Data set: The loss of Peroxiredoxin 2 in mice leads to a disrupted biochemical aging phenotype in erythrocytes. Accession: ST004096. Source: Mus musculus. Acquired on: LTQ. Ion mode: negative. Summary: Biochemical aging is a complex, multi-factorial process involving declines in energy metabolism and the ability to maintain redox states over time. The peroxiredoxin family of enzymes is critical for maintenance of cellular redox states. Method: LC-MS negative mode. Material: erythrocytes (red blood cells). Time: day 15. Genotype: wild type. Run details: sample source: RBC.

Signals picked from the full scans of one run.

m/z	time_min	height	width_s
595.8	5.81	6.7e3	5
394.6	5.81	6.5e3	2
395.5	5.81	4.8e3	2
813.6	5.81	4.7e3	3
695.9	5.81	4.4e3	3
292.2	5.81	3.0e3	2
489.2	5.81	2.3e3	2
839.5	5.81	1.2e4	7
155.2	5.81	1.2e4	49
604.0	5.81	9.3e3	1
401.6	5.81	7.7e3	4
817.7	5.81	7.4e3	3
640.6	5.81	6.7e3	5
338.6	5.81	6.2e3	4
408.4	5.81	5.6e3	5
468.1	5.81	5.0e3	2
366.8	5.81	4.9e3	4
541.1	5.81	4.8e3	3
816.7	5.81	3.6e3	4
696.9	5.82	1.5e4	2
300.3	5.82	1.2e4	1
497.1	5.82	1.1e4	3
617.7	5.82	1.1e4	3
616.6	5.82	1.0e4	4
618.7	5.82	9.9e3	2
355.4	5.82	7.2e3	4
496.6	5.82	6.9e3	4
864.3	5.82	6.8e3	6
883.5	5.82	6.7e3	4
382.4	5.82	5.7e3	6
456.1	5.82	4.9e3	8
440.4	5.82	4.9e3	2
721.8	5.82	4.0e3	2
322.6	5.82	3.4e3	7
901.1	5.82	2.8e3	3
591.4	5.82	2.7e3	4
503.5	5.82	2.6e3	4
668.2	5.82	1.4e4	1
451.4	5.82	9.6e3	4
652.6	5.82	8.8e3	4
647.6	5.82	7.5e3	4
804.4	5.82	5.4e3	4
493.1	5.82	5.1e3	4
463.3	5.82	5.0e3	3
413.8	5.82	4.5e3	4
629.5	5.82	4.4e3	7
563.7	5.82	4.2e3	4
450.7	5.82	3.8e3	3
767.6	5.83	1.3e4	11
340.8	5.83	8.5e3	2
797.2	5.83	7.1e3	4
397.5	5.83	6.2e3	3
222.2	5.83	5.6e3	18
677.7	5.83	5.3e3	8
581.8	5.83	4.9e3	5
275.1	5.83	4.2e3	7
674.9	5.83	3.2e3	7
259.1	5.84	1.3e4	7
212.1	5.84	8.2e3	20
386.9	5.84	8.1e3	8
415.2	5.84	7.0e3	7
805.2	5.84	6.9e3	2
287.4	5.84	6.0e3	5
562.6	5.84	5.8e3	16
582.5	5.84	4.3e3	7
580.0	5.84	1.5e4	3
535.8	5.84	9.3e3	5
604.7	5.84	6.4e3	4
610.8	5.84	5.8e3	3
564.3	5.84	5.8e3	4
457.5	5.84	5.6e3	2
850.2	5.84	5.6e3	2
596.6	5.84	4.4e3	2
306.4	5.84	3.1e3	5
859.5	5.85	1.4e4	3
820.1	5.85	7.3e3	2
836.8	5.85	6.9e3	2
724.4	5.85	6.5e3	2
224.2	5.85	6.4e3	14
416.3	5.85	5.7e3	5
369.8	5.85	4.7e3	5
310.4	5.85	4.2e3	2
228.3	5.86	1.2e4	9
659.7	5.86	1.2e4	22
400.1	5.86	1.1e4	3
817.9	5.86	8.4e3	4
474.5	5.86	7.1e3	4
393.5	5.86	6.8e3	2
597.8	5.86	5.3e3	5
642.3	5.86	4.9e3	7
890.1	5.86	4.6e3	6
752.6	5.86	4.2e3	6
449.5	5.86	2.6e3	3
436.4	5.87	1.2e4	2
357.1	5.87	1.1e4	4
397.1	5.87	1.0e4	2
232.2	5.87	9.2e3	3
669.1	5.87	6.9e3	5
839.5	5.87	5.2e3	3
426.6	5.87	4.6e3	3
210.1	5.87	9.7e3	4
464.8	5.87	7.6e3	2
863.5	5.87	7.4e3	7
720.7	5.87	6.4e3	6
723.4	5.87	6.3e3	6
695.3	5.87	5.2e3	2
691.4	5.87	4.9e3	4
798.3	5.87	4.7e3	2
260.4	5.87	4.0e3	3
454.3	5.87	3.4e3	4
630.7	5.87	2.8e3	3
407.0	5.88	1.5e4	6
748.6	5.88	1.2e4	9
716.5	5.88	1.0e4	12
654.2	5.88	9.0e3	2
609.5	5.88	8.2e3	3
441.5	5.88	7.2e3	6
666.9	5.88	7.1e3	5
621.7	5.88	7.0e3	5
889.2	5.88	6.7e3	10
409.6	5.88	5.8e3	3
816.3	5.88	5.2e3	5
273.3	5.88	5.2e3	3
692.2	5.88	4.9e3	6
433.5	5.88	3.8e3	8
401.3	5.89	1.1e4	4
394.5	5.89	6.1e3	3
240.3	5.89	4.7e3	5
266.4	5.89	4.3e3	2
688.5	5.89	3.9e3	4
390.3	5.89	2.7e3	4
400.5	5.89	1.3e4	4
481.4	5.89	1.3e4	3
556.0	5.89	1.0e4	5
226.3	5.89	7.1e3	5
304.4	5.89	6.2e3	4
663.7	5.89	6.0e3	7
428.8	5.89	5.4e3	7
497.2	5.89	4.5e3	3
656.0	5.89	4.3e3	4
901.8	5.89	4.3e3	8
594.6	5.89	4.1e3	2
623.7	5.89	3.8e3	3
537.6	5.90	1.2e4	11
413.0	5.90	9.8e3	2
524.4	5.90	8.4e3	3
141.2	5.90	8.0e3	14
371.1	5.90	8.0e3	5
611.1	5.90	7.3e3	2
402.2	5.90	7.1e3	8
828.5	5.90	6.7e3	3
379.3	5.90	5.8e3	6
849.2	5.90	5.4e3	8
693.7	5.90	4.5e3	4
216.2	5.90	4.2e3	7
557.8	5.90	3.3e3	4
506.5	5.91	8.7e3	10
524.7	5.91	7.8e3	3
653.7	5.91	5.8e3	3
644.6	5.91	4.9e3	7
811.0	5.91	4.0e3	7
399.1	5.91	1.4e4	9
570.0	5.91	1.3e4	2
463.5	5.91	1.0e4	4
838.4	5.91	7.1e3	3
721.6	5.91	5.9e3	3
639.5	5.91	5.8e3	2
411.9	5.91	5.7e3	3
342.4	5.91	4.4e3	3
321.6	5.91	3.5e3	3
250.3	5.92	1.2e4	8
661.7	5.92	8.5e3	4
462.5	5.92	7.6e3	4
377.3	5.92	6.0e3	2
456.2	5.92	5.9e3	4
493.3	5.92	4.9e3	5
608.9	5.92	4.5e3	3
689.4	5.92	4.4e3	2
437.4	5.92	4.3e3	5
710.0	5.92	4.0e3	6
669.7	5.92	2.6e3	4
762.5	5.93	1.3e4	2
721.2	5.93	8.3e3	5
868.5	5.93	6.7e3	9
823.4	5.93	6.3e3	8
338.4	5.93	6.3e3	8
393.5	5.93	6.2e3	3
507.0	5.93	5.1e3	3
495.2	5.93	4.2e3	3
458.3	5.93	4.1e3	3
577.6	5.93	4.1e3	3
412.5	5.93	3.6e3	4
769.5	5.93	3.4e3	2
453.4	5.93	3.3e3	3
620.7	5.93	2.5e3	2
148.2	5.93	1.3e4	30
187.2	5.93	1.3e4	46
460.5	5.93	1.1e4	10
174.2	5.93	8.7e3	15
438.4	5.93	7.3e3	3
